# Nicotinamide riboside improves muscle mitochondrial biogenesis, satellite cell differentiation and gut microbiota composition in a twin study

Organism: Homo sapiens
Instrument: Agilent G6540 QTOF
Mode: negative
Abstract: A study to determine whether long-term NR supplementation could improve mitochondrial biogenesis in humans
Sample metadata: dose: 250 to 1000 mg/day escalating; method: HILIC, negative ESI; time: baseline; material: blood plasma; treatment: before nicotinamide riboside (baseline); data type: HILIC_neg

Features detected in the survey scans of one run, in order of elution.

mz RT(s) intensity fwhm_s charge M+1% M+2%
766.999 101 8.7e2 12 - - -
875.008 101 8.4e2 49 - - -
368.989 101 1.3e3 11 - - -
470.995 101 1.1e3 59 - - -
392.992 101 1.0e3 9 - - -
611.000 101 9.6e2 41 - - -
119.036 101 9.0e2 37 - - -
869.005 101 8.3e2 29 - - -
331.002 101 8.2e2 4 - - -
379.000 102 1.2e3 7 - - -
617.002 102 1.0e3 26 - - -
688.999 102 9.5e2 32 - - -
749.004 102 8.5e2 35 - - -
468.996 103 1.2e3 12 - - -
344.987 103 1.1e3 17 - - -
320.998 103 1.1e3 18 - - -
534.995 103 1.0e3 17 - - -
771.008 103 9.4e2 23 - - -
438.994 103 8.9e2 10 - - -
732.998 103 8.8e2 25 - - -
226.994 103 8.6e2 7 - - -
334.989 103 8.1e2 6 - - -
432.992 103 1.1e3 6 - - -
402.993 103 9.9e2 9 - - -
641.000 103 9.3e2 25 - - -
464.993 103 9.1e2 7 - - -
500.992 103 8.7e2 3 - - -
384.992 103 8.2e2 6 - - -
602.998 104 1.1e3 63 - - -
584.999 104 1.1e3 58 - - -
582.999 104 1.1e3 18 - - -
426.992 104 1.0e3 21 - - -
286.988 104 8.7e2 6 - - -
460.998 105 1.1e3 7 - - -
300.990 105 9.9e2 6 - - -
536.997 105 9.6e2 3 - - -
596.994 105 8.9e2 6 - - -
312.993 106 1.0e3 12 - - -
367.001 106 1.0e3 21 - - -
761.005 106 1.0e3 45 - - -
465.003 106 9.0e2 3 - - -
646.997 106 8.8e2 12 - - -
575.001 106 8.6e2 9 - - -
637.000 106 8.5e2 12 - - -
392.986 106 8.2e2 4 - - -
306.997 106 1.0e3 12 - - -
588.998 106 9.5e2 7 - - -
558.993 106 9.2e2 9 - - -
576.995 106 9.2e2 17 - - -
651.005 106 8.9e2 7 - - -
661.007 106 8.4e2 9 - - -
691.002 106 8.2e2 20 - - -
296.994 106 8.1e2 5 - - -
525.000 107 1.2e3 6 - - -
698.997 107 1.0e3 10 - - -
679.001 107 1.0e3 20 - - -
480.994 107 9.6e2 6 - - -
502.994 107 9.5e2 11 - - -
346.997 107 8.5e2 12 - - -
430.996 107 8.4e2 15 - - -
757.006 107 8.3e2 28 - - -
499.001 107 1.0e3 20 - - -
302.988 107 9.8e2 13 - - -
416.999 107 8.4e2 4 - - -
747.004 108 1.1e3 28 - - -
348.993 108 1.1e3 10 - - -
422.995 108 1.1e3 20 - - -
683.000 108 8.9e2 26 - - -
693.007 108 8.5e2 16 - - -
436.993 109 1.1e3 17 - - -
328.990 109 9.1e2 5 - - -
620.997 109 8.9e2 12 - - -
857.012 109 8.4e2 8 - - -
506.999 109 8.2e2 6 - - -
376.993 109 1.1e3 8 - - -
592.997 109 9.2e2 4 - - -
599.002 109 9.1e2 13 - - -
334.993 110 1.1e3 7 - - -
536.998 110 1.0e3 39 - - -
336.993 110 9.8e2 20 - - -
226.994 110 1.1e3 15 - - -
448.994 110 9.8e2 32 - - -
530.997 110 9.3e2 9 - - -
354.987 110 9.1e2 7 - - -
567.005 110 8.8e2 7 - - -
481.002 110 8.6e2 5 - - -
582.996 111 1.1e3 10 - - -
588.992 111 9.9e2 5 - - -
476.993 111 9.7e2 27 - - -
176.998 111 8.8e2 8 - - -
779.003 111 8.2e2 17 - - -
452.996 112 1.1e3 21 - - -
450.994 112 1.0e3 26 - - -
538.995 112 1.0e3 59 - - -
729.001 112 9.7e2 35 - - -
723.001 112 9.6e2 23 - - -
599.007 112 8.9e2 4 - - -
478.994 112 8.8e2 13 - - -
464.994 112 8.1e2 6 - - -
518.995 112 1.1e3 18 - - -
